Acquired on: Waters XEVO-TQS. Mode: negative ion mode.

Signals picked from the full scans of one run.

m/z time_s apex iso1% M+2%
124.195 153 1.2e7 - -
224.069 153 8.1e6 - -
255.566 153 7.2e6 - -
178.614 153 6.7e6 - -
151.149 153 5.4e6 - -
255.822 153 4.0e6 - -
451.262 153 3.7e6 - -
255.758 153 3.7e6 - -
256.462 153 3.5e6 - -
179.447 153 3.4e6 - -
126.052 156 1.4e7 - -
124.067 156 1.4e7 - -
125.988 156 1.3e7 - -
125.668 156 1.3e7 - -
125.924 156 1.2e7 - -
125.860 156 1.2e7 - -
223.877 156 1.1e7 - -
125.604 156 1.1e7 - -
223.557 156 1.1e7 - -
126.116 156 1.0e7 - -
221.764 156 9.8e6 - -
225.925 156 9.1e6 - -
125.540 156 9.1e6 - -
221.892 156 8.9e6 - -
225.605 156 8.8e6 - -
225.989 156 8.4e6 - -
225.797 156 8.1e6 - -
221.508 156 8.0e6 - -
179.318 156 6.6e6 - -
150.893 156 6.4e6 - -
223.301 156 6.4e6 - -
225.413 156 5.9e6 - -
150.829 156 5.7e6 - -
226.053 156 5.5e6 - -
125.348 156 4.9e6 - -
124.259 156 4.7e6 - -
178.486 156 4.6e6 - -
179.382 156 4.3e6 - -
225.221 156 4.1e6 - -
225.285 156 3.5e6 - -
312.926 156 3.2e6 - -
256.078 156 3.0e6 - -
451.198 156 2.9e6 - -
179.190 158 8.7e6 - -
225.733 158 7.4e6 - -
221.636 158 6.8e6 - -
449.789 158 6.2e6 - -
151.213 158 5.5e6 - -
200.829 158 4.9e6 - -
478.339 158 4.8e6 - -
478.403 158 4.5e6 - -
312.094 158 4.1e6 - -
312.414 158 3.8e6 - -
451.134 158 3.1e6 - -
451.006 158 2.7e6 - -
284.630 158 2.4e6 - -
127.524 158 2.4e6 - -
314.270 158 2.0e6 - -
216.514 161 1.4e7 - -
310.877 161 9.0e6 - -
449.917 161 9.0e6 - -
117.217 161 8.1e6 - -
282.582 161 5.0e6 - -
151.277 161 4.0e6 - -
151.341 161 4.0e6 - -
314.334 161 3.5e6 - -
478.659 161 3.1e6 - -
312.798 161 3.1e6 - -
314.462 161 2.9e6 - -
178.934 163 1.2e7 - -
141.353 163 6.5e6 - -
212.289 163 5.5e6 - -
312.350 163 4.1e6 - -
150.573 163 3.8e6 - -
450.814 163 2.8e6 - -
326.305 163 2.4e6 - -
336.868 163 1.9e6 - -
140.649 166 1.3e7 - -
179.062 166 1.1e7 - -
178.550 166 7.5e6 - -
312.606 166 4.4e6 - -
312.670 166 4.1e6 - -
284.502 166 3.7e6 - -
147.179 166 3.6e6 - -
297.498 166 2.5e6 - -
314.590 166 2.4e6 - -
178.806 169 9.7e6 - -
179.254 169 8.6e6 - -
178.742 169 7.4e6 - -
215.170 169 7.0e6 - -
254.606 169 5.9e6 - -
200.894 169 4.4e6 - -
312.542 169 3.7e6 - -
312.158 169 3.6e6 - -
312.734 169 3.4e6 - -
299.034 169 2.9e6 - -
314.847 169 2.3e6 - -
212.545 171 1.2e7 - -
150.765 171 4.9e6 - -
150.637 171 4.4e6 - -
146.795 171 4.2e6 - -
256.206 171 3.4e6 - -
201.214 171 2.9e6 - -
365.163 171 1.8e6 - -
214.594 174 1.4e7 - -
178.678 174 9.6e6 - -
115.296 174 9.5e6 - -
179.126 174 9.4e6 - -
212.417 174 9.3e6 - -
217.347 174 6.8e6 - -
284.054 174 5.5e6 - -
284.374 174 5.2e6 - -
298.650 174 3.8e6 - -
116.640 177 1.1e7 - -
213.057 177 9.1e6 - -
151.085 177 6.4e6 - -
146.731 177 4.7e6 - -
303.644 177 2.9e6 - -
296.538 177 2.8e6 - -
128.165 177 2.7e6 - -
147.244 177 2.3e6 - -
312.478 179 4.6e6 - -
146.987 179 4.0e6 - -
146.667 179 3.8e6 - -
146.539 179 3.4e6 - -
200.701 179 3.2e6 - -
295.001 179 2.8e6 - -
301.595 179 2.6e6 - -
305.116 179 2.6e6 - -
298.778 179 2.4e6 - -
314.526 179 2.2e6 - -
292.889 179 2.0e6 - -
141.225 182 1.2e7 - -
114.400 182 1.1e7 - -
203.326 182 8.1e6 - -
140.457 182 7.0e6 - -
140.393 182 3.3e6 - -
303.387 182 3.2e6 - -
314.654 182 3.1e6 - -
200.573 182 2.9e6 - -
294.489 182 2.3e6 - -
325.921 182 2.0e6 - -
141.289 184 1.0e7 - -
178.870 184 8.7e6 - -
212.353 184 8.0e6 - -
126.244 184 4.2e6 - -
147.115 184 3.9e6 - -
206.271 184 3.9e6 - -
201.022 184 3.7e6 - -
305.308 184 2.8e6 - -
141.417 184 2.6e6 - -
298.842 184 2.6e6 - -
303.259 184 2.4e6 - -
219.075 184 1.8e6 - -
140.713 187 1.3e7 - -
212.929 187 1.2e7 - -
214.402 187 1.1e7 - -
216.450 187 1.1e7 - -
212.609 187 1.1e7 - -
140.521 187 1.1e7 - -
212.481 187 1.0e7 - -
214.338 187 9.4e6 - -
214.274 187 6.9e6 - -
214.210 187 4.8e6 - -
200.765 187 4.0e6 - -
215.234 187 3.9e6 - -
450.942 187 2.6e6 - -
301.531 187 2.6e6 - -
365.035 187 2.2e6 - -
292.953 187 2.1e6 - -
212.993 190 1.2e7 - -
125.732 190 1.1e7 - -
178.998 190 1.0e7 - -
116.512 190 1.0e7 - -
215.106 190 1.0e7 - -
303.772 190 7.0e6 - -
201.150 190 4.5e6 - -
207.936 190 4.5e6 - -
303.516 190 4.5e6 - -
294.617 190 3.9e6 - -
298.906 190 3.4e6 - -
305.244 190 3.3e6 - -
303.323 190 3.3e6 - -
292.761 190 2.5e6 - -
305.564 190 2.2e6 - -
305.692 190 2.2e6 - -
299.162 190 2.2e6 - -
305.180 190 2.2e6 - -
292.825 190 2.0e6 - -
217.283 192 1.2e7 - -
216.386 192 9.2e6 - -
213.121 192 7.2e6 - -
146.923 192 5.7e6 - -
216.322 192 5.5e6 - -
207.616 192 5.4e6 - -
303.708 192 4.8e6 - -
303.579 192 3.8e6 - -
208.128 192 3.7e6 - -
217.411 192 3.6e6 - -
216.258 192 3.4e6 - -
